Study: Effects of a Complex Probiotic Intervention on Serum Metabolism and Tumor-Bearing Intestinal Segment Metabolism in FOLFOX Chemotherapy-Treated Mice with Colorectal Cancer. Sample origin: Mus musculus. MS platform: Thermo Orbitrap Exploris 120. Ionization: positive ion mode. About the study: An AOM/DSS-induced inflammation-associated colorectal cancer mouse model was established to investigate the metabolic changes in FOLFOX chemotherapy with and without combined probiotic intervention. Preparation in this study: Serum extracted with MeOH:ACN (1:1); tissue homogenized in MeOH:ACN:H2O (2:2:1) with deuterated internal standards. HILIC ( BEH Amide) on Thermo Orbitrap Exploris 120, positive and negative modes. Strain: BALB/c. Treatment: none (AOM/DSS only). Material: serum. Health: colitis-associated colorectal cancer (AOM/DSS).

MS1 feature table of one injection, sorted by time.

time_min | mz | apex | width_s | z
3.05 | 503.335 | 6.7e4 | 7 | -
3.07 | 314.787 | 1.8e6 | 6 | -
3.07 | 160.901 | 8.8e5 | 9 | -
3.07 | 232.842 | 7.5e5 | 6 | -
3.07 | 370.754 | 6.8e5 | 6 | -
3.07 | 316.785 | 6.5e5 | 6 | -
3.07 | 176.008 | 3.5e5 | 5 | -
3.07 | 372.752 | 2.9e5 | 4 | -
3.07 | 414.744 | 2.6e5 | 6 | -
3.07 | 234.840 | 2.5e5 | 6 | -
3.07 | 189.967 | 2.2e5 | 5 | -
3.07 | 452.699 | 2.1e5 | 6 | -
3.07 | 514.699 | 2.0e5 | 6 | -
3.07 | 349.971 | 1.4e5 | 4 | -
3.07 | 476.744 | 1.3e5 | 6 | -
3.07 | 276.832 | 1.3e5 | 6 | -
3.07 | 416.742 | 1.2e5 | 6 | -
3.07 | 516.698 | 1.1e5 | 3 | -
3.07 | 674.676 | 1.0e5 | 5 | -
3.07 | 117.068 | 8.6e4 | 5 | -
3.07 | 453.209 | 8.0e4 | 4 | -
3.08 | 298.813 | 2.9e5 | 8 | -
3.08 | 576.698 | 1.6e5 | 6 | 1
3.08 | 184.133 | 1.5e5 | 2 | -
3.08 | 415.739 | 1.5e5 | 7 | -
3.08 | 162.900 | 1.4e5 | 8 | -
3.08 | 354.780 | 1.4e5 | 3 | -
3.08 | 638.698 | 1.3e5 | 3 | -
3.08 | 216.868 | 1.2e5 | 4 | -
3.08 | 214.039 | 1.2e5 | 4 | -
3.08 | 285.083 | 1.1e5 | 3 | -
3.08 | 333.793 | 1.1e5 | 7 | -
3.08 | 321.131 | 1.0e5 | 8 | -
3.08 | 382.272 | 9.3e4 | 16 | -
3.08 | 277.105 | 8.6e4 | 5 | -
3.08 | 436.726 | 7.2e4 | 3 | -
3.08 | 277.827 | 7.0e4 | 4 | -
3.09 | 70.065 | 1.8e6 | 7 | 1
3.09 | 102.091 | 1.6e6 | 9 | 1
3.09 | 98.071 | 2.6e5 | 9 | -
3.09 | 78.956 | 1.3e5 | 11 | -
3.09 | 158.092 | 1.1e5 | 2 | -
3.09 | 145.108 | 9.1e4 | 8 | -
3.09 | 300.811 | 8.2e4 | 4 | -
3.10 | 141.066 | 1.6e6 | 4 | 1
3.10 | 174.113 | 1.1e6 | 3 | -
3.10 | 174.124 | 9.1e5 | 4 | 1
3.10 | 241.155 | 3.3e5 | 9 | -
3.10 | 229.155 | 2.5e5 | 9 | 1
3.10 | 373.133 | 1.7e5 | 3 | -
3.10 | 123.055 | 1.2e5 | 2 | -
3.10 | 200.997 | 1.0e5 | 12 | -
3.10 | 87.067 | 8.5e4 | 6 | -
3.10 | 118.089 | 8.4e4 | 2 | -
3.10 | 193.962 | 6.9e4 | 4 | -
3.12 | 310.176 | 1.9e5 | 4 | -
3.12 | 320.207 | 1.8e5 | 3 | -
3.12 | 95.060 | 6.8e4 | 7 | -
3.12 | 168.077 | 6.5e4 | 7 | -
3.13 | 311.160 | 2.2e5 | 2 | -
3.13 | 144.102 | 1.9e5 | 5 | -
3.13 | 202.119 | 1.8e5 | 8 | -
3.13 | 197.140 | 1.4e5 | 9 | -
3.13 | 119.118 | 1.2e5 | 9 | -
3.13 | 148.097 | 1.1e5 | 9 | -
3.13 | 158.972 | 8.0e4 | 12 | -
3.13 | 199.180 | 7.4e4 | 13 | -
3.14 | 89.071 | 2.2e5 | 8 | -
3.14 | 228.159 | 2.1e5 | 5 | -
3.14 | 199.999 | 1.4e5 | 13 | -
3.14 | 110.071 | 1.3e5 | 7 | -
3.14 | 108.056 | 1.1e5 | 9 | -
3.14 | 257.124 | 9.3e4 | 5 | -
3.14 | 180.102 | 9.3e4 | 5 | -
3.14 | 167.048 | 9.2e4 | 12 | -
3.14 | 229.037 | 7.5e4 | 9 | -
3.14 | 166.051 | 7.2e4 | 12 | -
3.14 | 156.077 | 7.1e4 | 10 | -
3.14 | 445.184 | 7.0e4 | 9 | -
3.14 | 213.123 | 6.3e4 | 6 | -
3.16 | 162.113 | 2.1e6 | 3 | -
3.16 | 101.071 | 4.1e5 | 7 | -
3.16 | 142.086 | 1.8e5 | 8 | -
3.16 | 131.118 | 1.4e5 | 5 | -
3.16 | 188.128 | 1.4e5 | 8 | -
3.16 | 231.170 | 1.2e5 | 5 | -
3.16 | 116.986 | 7.8e4 | 10 | -
3.16 | 125.071 | 7.5e4 | 9 | -
3.16 | 161.092 | 7.4e4 | 6 | -
3.16 | 128.082 | 7.0e4 | 8 | -
3.17 | 133.061 | 2.6e6 | 2 | -
3.17 | 115.050 | 2.5e6 | 2 | -
3.17 | 111.055 | 1.1e6 | 8 | 1
3.17 | 90.055 | 1.0e6 | 3 | -
3.17 | 74.096 | 8.5e5 | 12 | 1
3.17 | 130.098 | 7.7e5 | 9 | 1
3.17 | 83.060 | 6.5e5 | 9 | 1
3.17 | 245.150 | 5.2e5 | 3 | -
3.17 | 262.165 | 3.3e5 | 3 | -
3.17 | 127.098 | 3.0e5 | 8 | -
3.17 | 97.076 | 2.9e5 | 9 | -
3.17 | 189.160 | 2.8e5 | 9 | 1
3.17 | 114.055 | 2.7e5 | 7 | -
3.17 | 189.123 | 2.5e5 | 3 | -
3.17 | 99.092 | 2.4e5 | 9 | -
3.17 | 375.098 | 2.3e5 | 9 | 1
3.17 | 173.071 | 1.5e5 | 9 | -
3.17 | 190.098 | 1.5e5 | 9 | -
3.17 | 126.055 | 1.2e5 | 12 | -
3.17 | 281.090 | 1.1e5 | 9 | -
3.17 | 188.176 | 1.1e5 | 9 | -
3.17 | 100.076 | 1.0e5 | 9 | -
3.17 | 147.113 | 1.0e5 | 12 | -
3.17 | 89.035 | 1.0e5 | 9 | -
3.17 | 225.207 | 1.0e5 | 9 | -
3.17 | 129.102 | 9.8e4 | 9 | -
3.17 | 140.118 | 9.8e4 | 7 | -
3.17 | 402.098 | 9.3e4 | 8 | -
3.17 | 446.136 | 9.2e4 | 9 | -
3.17 | 175.071 | 9.0e4 | 3 | -
3.17 | 179.118 | 9.0e4 | 8 | -
3.17 | 185.092 | 8.6e4 | 6 | -
3.17 | 87.055 | 8.4e4 | 8 | -
3.17 | 233.915 | 8.3e4 | 6 | -
3.17 | 129.066 | 7.8e4 | 8 | -
3.17 | 279.093 | 7.2e4 | 12 | -
3.17 | 235.913 | 6.9e4 | 8 | -
3.17 | 304.061 | 6.8e4 | 9 | -
3.17 | 135.121 | 6.6e4 | 12 | -
3.17 | 97.040 | 6.4e4 | 8 | -
3.18 | 76.075 | 1.5e6 | 3 | -
3.18 | 204.134 | 1.2e6 | 5 | 1
3.18 | 144.982 | 4.3e5 | 10 | 1
3.18 | 86.060 | 3.7e5 | 4 | -
3.18 | 274.274 | 3.3e5 | 9 | 1
3.18 | 147.076 | 3.0e5 | 3 | -
3.18 | 75.055 | 2.8e5 | 7 | -
3.18 | 175.119 | 2.5e5 | 7 | -
3.18 | 201.087 | 2.4e5 | 3 | -
3.18 | 294.037 | 2.3e5 | 2 | -
3.18 | 112.087 | 2.0e5 | 9 | -
3.18 | 90.091 | 1.9e5 | 39 | -
3.18 | 155.043 | 1.9e5 | 4 | -
3.18 | 185.032 | 1.9e5 | 4 | -
3.18 | 246.134 | 1.9e5 | 7 | -
3.18 | 157.097 | 1.8e5 | 4 | -
3.18 | 85.076 | 1.5e5 | 8 | -
3.18 | 160.097 | 1.3e5 | 9 | -
3.18 | 144.066 | 1.3e5 | 11 | -
3.18 | 153.088 | 1.3e5 | 7 | -
3.18 | 308.197 | 1.2e5 | 3 | -
3.18 | 139.062 | 1.1e5 | 6 | -
3.18 | 152.071 | 9.4e4 | 6 | -
3.18 | 116.081 | 9.0e4 | 12 | -
3.18 | 203.150 | 8.7e4 | 9 | -
3.18 | 216.134 | 8.0e4 | 8 | -
3.18 | 172.097 | 7.8e4 | 7 | -
3.18 | 106.086 | 7.7e4 | 8 | -
3.18 | 228.196 | 7.2e4 | 10 | -
3.18 | 99.055 | 7.1e4 | 8 | -
3.18 | 125.107 | 6.5e4 | 9 | -
3.18 | 122.081 | 6.4e4 | 10 | -
3.18 | 136.062 | 6.3e4 | 11 | -
3.18 | 195.123 | 6.2e4 | 10 | -
3.20 | 85.132 | 1.1e6 | 3 | -
3.20 | 218.139 | 9.7e5 | 3 | -
3.20 | 104.071 | 7.5e5 | 5 | -
3.20 | 256.082 | 7.1e5 | 3 | -
3.20 | 127.050 | 4.4e5 | 3 | -
3.20 | 176.128 | 2.6e5 | 4 | -
3.20 | 124.039 | 2.1e5 | 4 | -
3.20 | 81.045 | 8.6e4 | 10 | -
3.21 | 190.107 | 1.6e6 | 3 | 1
3.21 | 271.140 | 3.4e5 | 3 | -
3.21 | 289.176 | 2.4e5 | 2 | -
3.21 | 402.158 | 8.9e4 | 4 | -
3.21 | 214.144 | 8.1e4 | 4 | -
3.21 | 193.154 | 6.6e4 | 4 | -
3.21 | 141.005 | 6.3e4 | 12 | -
3.22 | 77.079 | 2.5e6 | 4 | 1
3.22 | 143.082 | 1.0e6 | 6 | -
3.22 | 114.031 | 4.7e5 | 3 | -
3.22 | 152.142 | 4.3e5 | 2 | -
3.22 | 179.024 | 1.0e5 | 3 | -
3.22 | 526.431 | 8.8e4 | 9 | -
3.22 | 232.009 | 7.1e4 | 4 | -
3.22 | 482.405 | 6.5e4 | 9 | -
3.22 | 174.128 | 6.4e4 | 13 | -
3.24 | 86.135 | 1.3e6 | 2 | -
3.24 | 167.244 | 3.0e5 | 3 | -
3.24 | 85.135 | 2.8e5 | 3 | -
3.24 | 158.188 | 2.7e5 | 3 | -
3.24 | 83.120 | 2.5e5 | 4 | -
3.24 | 161.198 | 2.5e5 | 3 | -
3.24 | 123.088 | 1.7e5 | 3 | -
3.24 | 181.037 | 1.0e5 | 5 | -
3.24 | 570.458 | 8.0e4 | 9 | 1
3.24 | 344.228 | 7.2e4 | 10 | -
3.24 | 614.484 | 6.8e4 | 9 | 1
3.25 | 168.251 | 2.5e6 | 4 | -
3.25 | 166.086 | 1.2e6 | 3 | -
3.25 | 146.081 | 3.2e5 | 3 | -
3.25 | 85.136 | 2.2e5 | 3 | -
3.25 | 86.129 | 1.8e5 | 3 | -
3.25 | 283.140 | 1.4e5 | 2 | -
3.25 | 388.254 | 8.9e4 | 10 | -
3.25 | 188.081 | 8.7e4 | 9 | -
3.25 | 432.280 | 8.3e4 | 10 | -
3.25 | 88.022 | 7.6e4 | 13 | -
3.25 | 685.203 | 7.1e4 | 12 | -
3.26 | 185.998 | 3.0e5 | 2 | -
3.26 | 144.085 | 1.5e5 | 4 | -
3.26 | 102.055 | 6.8e4 | 12 | -
3.28 | 262.981 | 7.4e5 | 3 | -
3.29 | 646.911 | 2.2e6 | 2 | -
3.29 | 98.058 | 1.7e6 | 3 | -
3.29 | 344.984 | 6.2e5 | 11 | -
3.30 | 824.970 | 1.3e6 | 7 | -
3.30 | 299.009 | 1.1e6 | 7 | -
3.30 | 284.972 | 9.9e5 | 7 | -
3.30 | 448.978 | 7.7e5 | 5 | -
3.30 | 135.003 | 7.5e5 | 7 | -
3.30 | 146.019 | 6.1e5 | 5 | -
3.31 | 1124.968 | 3.1e6 | 5 | -
3.31 | 1002.467 | 2.7e6 | 5 | -
3.31 | 1113.492 | 2.5e6 | 4 | 2
3.31 | 458.970 | 1.9e6 | 7 | -
3.31 | 1195.496 | 1.4e6 | 3 | -
3.31 | 829.004 | 8.5e5 | 3 | -
3.31 | 530.981 | 6.6e5 | 3 | -
3.32 | 1142.514 | 3.0e6 | 3 | -
3.32 | 111.892 | 2.2e6 | 3 | -
3.32 | 1183.514 | 2.1e6 | 3 | -
3.32 | 597.511 | 1.6e6 | 3 | -
3.32 | 81.333 | 1.5e6 | 4 | -
3.32 | 93.781 | 1.3e6 | 3 | -
3.32 | 85.889 | 1.2e6 | 3 | -
3.32 | 80.002 | 1.2e6 | 3 | -
3.32 | 90.445 | 1.1e6 | 3 | -
3.32 | 498.968 | 1.1e6 | 7 | -
3.32 | 254.983 | 1.1e6 | 7 | -
3.32 | 89.114 | 1.0e6 | 3 | -
3.32 | 121.004 | 1.0e6 | 3 | -
3.32 | 418.988 | 1.0e6 | 5 | -
3.32 | 95.000 | 9.2e5 | 3 | -
3.32 | 747.001 | 8.4e5 | 4 | -
3.32 | 78.220 | 5.8e5 | 4 | -
3.33 | 1183.014 | 3.0e6 | 3 | 1
3.33 | 1171.535 | 2.7e6 | 3 | 2
3.33 | 96.332 | 2.3e6 | 5 | -
3.33 | 72.222 | 2.0e6 | 4 | -
3.33 | 1165.972 | 1.9e6 | 5 | 1
3.33 | 75.558 | 1.9e6 | 3 | -
3.33 | 76.777 | 1.8e6 | 4 | -
3.33 | 105.443 | 1.6e6 | 4 | -
3.33 | 84.669 | 1.5e6 | 3 | -
3.33 | 104.998 | 1.3e6 | 7 | -
3.33 | 554.999 | 1.2e6 | 7 | -
3.33 | 789.990 | 1.2e6 | 3 | -
3.33 | 584.982 | 1.2e6 | 4 | -
3.33 | 625.984 | 8.3e5 | 3 | -
3.33 | 82.664 | 8.1e5 | 4 | -
3.33 | 104.112 | 7.4e5 | 3 | -
3.33 | 1167.657 | 7.0e5 | 3 | -
3.33 | 76.833 | 6.8e5 | 3 | -
3.33 | 100.887 | 5.6e5 | 3 | -
3.33 | 114.555 | 5.4e5 | 3 | -
3.33 | 108.252 | 4.0e5 | 3 | -
3.34 | 1043.469 | 2.6e6 | 5 | -
3.34 | 1125.474 | 1.9e6 | 4 | -
3.34 | 582.995 | 1.2e6 | 5 | -
3.34 | 500.991 | 1.1e6 | 5 | -
3.34 | 1166.472 | 1.1e6 | 4 | -
3.34 | 73.553 | 8.6e5 | 4 | -
3.34 | 91.776 | 6.6e5 | 4 | -
3.34 | 463.015 | 5.4e5 | 3 | -
3.35 | 1136.951 | 3.2e6 | 6 | 1
3.35 | 498.469 | 3.1e6 | 6 | -
3.35 | 516.986 | 2.9e6 | 7 | -
3.35 | 920.464 | 2.8e6 | 5 | -
3.35 | 932.445 | 2.5e6 | 3 | -
3.35 | 104.988 | 2.3e6 | 7 | -
3.35 | 186.984 | 1.7e6 | 7 | -
3.35 | 1014.448 | 1.6e6 | 3 | -
3.35 | 1137.453 | 1.4e6 | 5 | -
3.35 | 1096.451 | 1.4e6 | 5 | -
3.35 | 1177.952 | 1.3e6 | 5 | -
3.35 | 906.973 | 8.9e5 | 6 | -
3.35 | 1178.454 | 7.0e5 | 4 | -
3.35 | 271.973 | 5.8e5 | 8 | -
3.35 | 79.440 | 5.2e5 | 4 | -
3.36 | 768.439 | 3.1e6 | 3 | -
3.36 | 984.926 | 2.9e6 | 3 | -
3.36 | 742.967 | 2.9e6 | 7 | -
3.36 | 633.454 | 2.8e6 | 4 | -
3.36 | 809.441 | 2.7e6 | 3 | 2
3.36 | 540.948 | 2.7e6 | 5 | -
3.36 | 592.452 | 2.6e6 | 4 | -
3.36 | 727.438 | 2.5e6 | 3 | 2
3.36 | 1078.909 | 2.5e6 | 3 | -
3.36 | 510.449 | 2.4e6 | 4 | -
3.36 | 1095.949 | 2.3e6 | 5 | -
3.36 | 686.436 | 2.2e6 | 5 | -
3.36 | 821.420 | 2.2e6 | 3 | -
3.36 | 891.443 | 2.1e6 | 4 | 2
3.36 | 1066.929 | 2.1e6 | 3 | -
3.36 | 1037.907 | 2.0e6 | 3 | -
3.36 | 1025.927 | 2.0e6 | 6 | 2
3.36 | 850.442 | 1.9e6 | 4 | -
3.36 | 1107.930 | 1.9e6 | 3 | -
3.36 | 645.434 | 1.7e6 | 3 | -
3.36 | 973.447 | 1.7e6 | 6 | 2
3.36 | 974.923 | 1.6e6 | 3 | -
3.36 | 1160.913 | 1.5e6 | 3 | -
3.36 | 903.423 | 1.4e6 | 5 | -
3.36 | 862.422 | 1.4e6 | 3 | -
3.36 | 944.426 | 1.3e6 | 4 | -
3.36 | 870.938 | 1.1e6 | 4 | -
3.36 | 80.771 | 9.8e5 | 7 | -
3.36 | 89.882 | 9.3e5 | 6 | -
3.36 | 71.660 | 9.2e5 | 4 | -
3.36 | 426.987 | 5.4e5 | 11 | -
3.37 | 810.915 | 2.9e6 | 4 | -
3.37 | 574.910 | 2.9e6 | 3 | -
3.37 | 873.901 | 2.8e6 | 3 | 1
3.37 | 144.985 | 2.8e6 | 9 | -
3.37 | 791.898 | 2.8e6 | 3 | 1
3.37 | 709.895 | 2.5e6 | 3 | -
3.37 | 646.911 | 2.4e6 | 5 | -
3.37 | 551.451 | 2.4e6 | 5 | -
3.37 | 684.925 | 2.1e6 | 4 | -
3.37 | 955.905 | 1.8e6 | 3 | -
3.37 | 844.881 | 1.8e6 | 3 | -
3.37 | 885.883 | 1.6e6 | 3 | -
3.37 | 780.419 | 1.6e6 | 5 | -
3.37 | 739.418 | 1.6e6 | 4 | -
3.37 | 458.945 | 1.5e6 | 5 | -
3.37 | 762.877 | 1.5e6 | 3 | -
3.37 | 563.431 | 1.5e6 | 3 | -
3.37 | 938.865 | 1.4e6 | 2 | -
3.37 | 698.416 | 1.3e6 | 3 | -
3.37 | 833.402 | 1.3e6 | 3 | 2
3.37 | 624.929 | 1.3e6 | 4 | -
3.37 | 522.430 | 1.3e6 | 3 | 2
3.37 | 856.862 | 1.2e6 | 3 | -
3.37 | 815.859 | 1.2e6 | 3 | -
3.37 | 1008.886 | 1.2e6 | 3 | -
3.37 | 657.415 | 1.2e6 | 3 | -
3.37 | 952.942 | 1.2e6 | 3 | -
3.37 | 766.929 | 1.1e6 | 5 | -
3.37 | 892.919 | 1.1e6 | 3 | -
3.37 | 481.428 | 8.9e5 | 3 | -
3.37 | 575.412 | 8.4e5 | 4 | -
3.37 | 976.903 | 8.2e5 | 3 | -
3.37 | 706.931 | 8.1e5 | 4 | -
3.37 | 894.900 | 7.9e5 | 3 | -
3.37 | 518.965 | 7.2e5 | 8 | -
3.37 | 542.927 | 6.7e5 | 4 | -
3.37 | 916.881 | 6.6e5 | 3 | -
3.37 | 534.411 | 6.1e5 | 3 | -
3.37 | 790.886 | 5.0e5 | 3 | -
3.39 | 380.028 | 2.9e6 | 2 | -
3.39 | 492.907 | 2.7e6 | 3 | -
3.39 | 627.892 | 2.3e6 | 3 | -
3.39 | 545.889 | 2.3e6 | 3 | -
3.39 | 598.871 | 1.6e6 | 3 | -
3.39 | 803.880 | 1.5e6 | 3 | -
3.39 | 680.875 | 1.5e6 | 3 | -
3.39 | 639.873 | 1.5e6 | 3 | -
3.39 | 692.855 | 1.4e6 | 3 | -
3.39 | 774.858 | 1.4e6 | 3 | -
3.39 | 651.853 | 1.3e6 | 2 | -
3.39 | 463.886 | 1.3e6 | 3 | -
3.39 | 451.907 | 1.2e6 | 4 | -
3.39 | 721.877 | 1.1e6 | 3 | -
3.39 | 733.856 | 1.1e6 | 2 | -
3.39 | 495.440 | 1.1e6 | 2 | -
3.39 | 730.893 | 9.9e5 | 5 | -
3.39 | 812.896 | 9.9e5 | 3 | -
3.39 | 648.891 | 9.4e5 | 4 | -
3.39 | 663.834 | 8.5e5 | 3 | -
3.39 | 607.988 | 8.5e5 | 3 | -
3.39 | 376.942 | 8.4e5 | 5 | -
3.39 | 834.876 | 8.3e5 | 3 | -
3.39 | 745.837 | 7.6e5 | 2 | -
3.39 | 516.868 | 7.5e5 | 3 | -
3.39 | 786.839 | 7.2e5 | 2 | -
3.39 | 459.921 | 6.7e5 | 3 | -
3.39 | 880.824 | 4.9e5 | 3 | -
3.39 | 482.906 | 4.9e5 | 4 | -
3.39 | 872.922 | 4.9e5 | 3 | -
3.40 | 216.022 | 2.5e6 | 3 | -
3.40 | 256.014 | 1.9e6 | 3 | -
3.40 | 361.978 | 1.7e6 | 3 | -
3.40 | 610.852 | 1.6e6 | 4 | -
3.40 | 443.981 | 1.5e6 | 3 | -
3.40 | 210.956 | 1.3e6 | 6 | -
3.40 | 345.947 | 1.1e6 | 5 | -
3.40 | 564.909 | 1.1e6 | 5 | -
3.40 | 557.871 | 1.1e6 | 3 | -
